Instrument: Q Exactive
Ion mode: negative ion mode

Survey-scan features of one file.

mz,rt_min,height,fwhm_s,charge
94.981,9.10,2.4e6,9,-
349.059,9.10,2.2e6,10,1
393.049,9.10,2.0e6,7,1
175.084,9.10,1.2e6,4,-
128.049,9.10,1.2e6,10,-
177.029,9.12,1.5e7,6,-
391.033,9.12,1.3e6,19,1
189.004,9.12,8.6e5,9,-
201.022,9.12,5.6e5,7,-
71.014,9.14,1.9e6,9,-
365.037,9.14,1.0e6,8,1
522.088,9.14,7.1e5,9,1
124.008,9.17,5.9e5,10,-
175.047,9.19,2.3e6,9,-
86.001,9.19,1.9e6,7,-
838.142,9.19,1.3e6,13,1
211.002,9.22,9.8e5,9,-
175.025,9.24,2.9e9,9,-
71.014,9.24,2.9e6,6,-
361.048,9.24,1.0e6,24,-
375.003,9.27,2.6e6,22,-
253.003,9.27,2.2e6,9,-
437.021,9.27,7.1e5,6,-
350.050,9.27,7.1e5,8,-
174.963,9.29,1.3e7,6,-
374.043,9.29,1.4e6,27,-
73.029,9.29,7.2e5,22,-
351.058,9.31,1.2e8,25,-
393.014,9.31,1.4e6,8,-
174.017,9.31,6.9e6,31,-
234.992,9.31,9.3e5,8,-
175.025,9.34,3.4e9,12,1
115.004,9.34,6.3e7,26,1
352.061,9.34,1.7e7,25,-
87.009,9.34,1.6e7,25,-
373.040,9.34,6.4e6,26,-
360.047,9.34,5.1e6,37,-
113.025,9.34,4.2e6,28,-
363.041,9.34,1.4e6,12,-
157.014,9.34,1.1e6,16,-
389.014,9.34,7.3e5,22,-
114.020,9.36,3.8e6,19,-
131.035,9.36,1.3e6,29,-
421.097,9.36,7.7e5,13,-
186.005,9.39,1.5e7,22,1
175.040,9.39,3.7e6,10,-
175.001,9.39,3.7e6,20,-
71.014,9.39,3.0e6,6,-
86.001,9.39,2.7e6,12,-
117.008,9.39,5.5e5,6,-
175.018,9.41,2.5e7,16,-
175.086,9.41,1.3e7,15,-
175.039,9.41,4.4e6,15,-
83.014,9.41,1.2e6,31,-
362.037,9.43,6.3e6,19,-
353.062,9.43,3.6e6,24,1
142.999,9.44,7.7e5,6,-
549.058,9.44,6.1e5,17,1
127.004,9.48,9.6e6,23,-
175.966,9.48,1.1e6,9,-
85.030,9.51,1.8e6,34,-
86.001,9.51,1.6e6,7,-
110.025,9.51,6.2e5,309,-
175.018,9.53,2.1e7,10,-
351.042,9.53,2.3e6,4,-
101.025,9.53,1.7e6,45,-
176.090,9.53,7.1e5,7,-
349.059,9.55,2.4e6,13,1
359.044,9.56,3.1e7,39,-
358.047,9.56,8.0e6,37,-
174.960,9.56,3.5e6,4,-
128.036,9.56,1.5e6,75,-
112.988,9.56,1.2e6,48,-
394.068,9.56,9.5e5,5,-
504.091,9.56,7.6e5,9,1
482.110,9.56,7.5e5,9,-
535.075,9.56,6.5e5,25,1
306.077,9.58,2.3e7,13,1
395.065,9.58,2.4e6,44,-
175.030,9.61,4.5e7,6,-
175.036,9.61,6.1e6,7,-
351.042,9.61,1.5e6,4,-
351.073,9.61,1.5e6,4,-
359.059,9.61,9.8e5,4,-
74.025,9.63,5.5e5,18,-
147.049,9.65,2.6e6,6,-
665.177,9.65,6.3e5,11,1
214.049,9.65,5.8e5,12,-
534.123,9.70,3.2e6,12,1
368.056,9.70,2.1e6,28,-
111.009,9.70,2.0e6,62,-
152.060,9.70,1.1e6,13,-
146.046,9.73,7.1e7,12,1
128.035,9.73,8.4e6,12,1
102.056,9.73,1.1e6,13,-
201.022,9.73,5.5e5,28,-
161.010,9.75,9.1e5,92,-
893.228,9.75,6.3e5,13,-
244.060,9.78,1.7e6,16,-
367.053,9.80,1.4e7,56,-
319.049,9.80,1.4e6,10,1
147.030,9.80,7.8e6,32,-
96.970,9.80,2.6e6,18,-
182.059,9.80,2.0e6,18,1
112.988,9.80,7.7e5,34,-
305.052,9.80,7.2e5,23,-
174.041,9.83,5.3e6,13,-
137.041,9.90,1.0e6,7,-
128.035,9.92,2.2e6,9,-
132.030,9.92,1.7e6,12,-
135.030,9.95,7.4e6,7,-
75.009,9.95,1.5e6,9,-
375.038,9.97,4.2e6,32,1
392.053,9.97,7.8e5,37,-
347.040,9.99,9.8e6,12,-
393.049,9.99,3.0e6,46,1
391.033,9.99,2.9e6,20,-
361.023,9.99,9.1e5,18,1
390.037,9.99,6.7e5,18,-
277.057,10.00,1.3e6,19,-
171.007,10.02,2.3e7,13,1
348.043,10.02,1.1e6,12,-
343.021,10.04,5.1e6,9,1
363.034,10.07,1.6e6,12,1
407.028,10.07,7.1e5,17,1
75.009,10.07,2.3e6,9,1
89.025,10.07,1.4e6,7,-
164.057,10.07,1.1e6,21,-
381.045,10.07,8.4e5,12,1
111.009,10.10,1.6e6,6,-
426.023,10.12,3.6e6,15,1
99.009,10.12,1.5e6,6,-
175.033,10.12,7.9e5,10,-
377.054,10.14,7.2e5,21,-
117.019,10.15,1.7e6,59,-
87.009,10.20,3.4e6,9,-
115.004,10.22,1.6e6,9,-
89.025,10.22,1.5e6,6,-
145.015,10.22,1.5e6,6,-
71.014,10.22,6.6e5,13,-
607.074,10.27,1.4e6,15,1
117.019,10.30,4.8e6,13,1
89.025,10.30,1.4e6,7,-
606.076,10.30,1.4e6,15,-
365.054,10.30,8.0e5,10,1
191.020,10.35,2.7e7,63,1
147.030,10.35,2.4e7,21,1
129.020,10.35,1.4e7,28,1
209.031,10.35,1.0e7,28,1
409.044,10.35,4.3e6,17,1
87.009,10.35,4.2e6,17,-
427.055,10.35,3.3e6,16,1
408.048,10.35,1.2e6,16,-
425.039,10.35,9.0e5,37,1
426.058,10.35,9.0e5,16,-
83.014,10.35,5.8e5,46,-
385.063,10.37,7.7e6,59,1
401.058,10.37,2.3e6,14,1
419.069,10.37,1.6e6,14,1
383.048,10.37,1.4e6,14,1
111.009,10.37,2.4e6,21,-
99.009,10.37,2.0e6,24,1
101.025,10.37,1.6e6,51,1
247.031,10.40,5.7e5,12,-
163.025,10.57,2.2e6,20,1
145.015,10.57,1.6e6,27,-
75.009,10.57,1.5e6,23,-
94.981,10.65,3.6e6,63,-
99.009,10.65,1.6e6,26,-
117.019,10.67,1.6e6,35,-
175.025,10.70,5.1e7,17,-
351.058,10.70,1.2e6,8,1
359.044,10.70,7.4e5,9,1
179.056,10.75,2.6e7,15,1
161.046,10.75,1.4e6,15,1
333.060,10.75,1.1e6,11,-
128.036,10.75,8.2e5,93,-
380.065,10.75,7.4e5,21,1
395.065,10.75,5.9e5,11,1
115.004,10.77,2.2e6,8,1
365.054,10.79,1.2e6,9,1
321.064,10.80,6.4e5,8,1
105.019,10.82,6.6e6,15,1
177.004,10.82,1.7e6,15,1
309.047,10.82,7.9e5,12,1
361.023,10.84,3.6e6,12,1
317.033,10.84,2.1e6,11,1
319.012,10.84,1.5e6,8,1
363.002,10.84,1.1e6,10,1
360.027,10.84,8.2e5,12,-
377.018,10.84,7.8e5,12,1
395.029,10.84,7.5e5,12,1
316.037,10.84,5.4e5,11,-
275.022,10.85,5.6e5,7,1
133.015,10.87,3.1e7,14,1
96.970,10.87,1.9e6,20,-
349.023,10.95,1.4e6,14,1
75.009,10.95,9.2e5,11,-
425.039,10.97,6.6e5,6,1
393.013,10.98,3.7e6,8,1
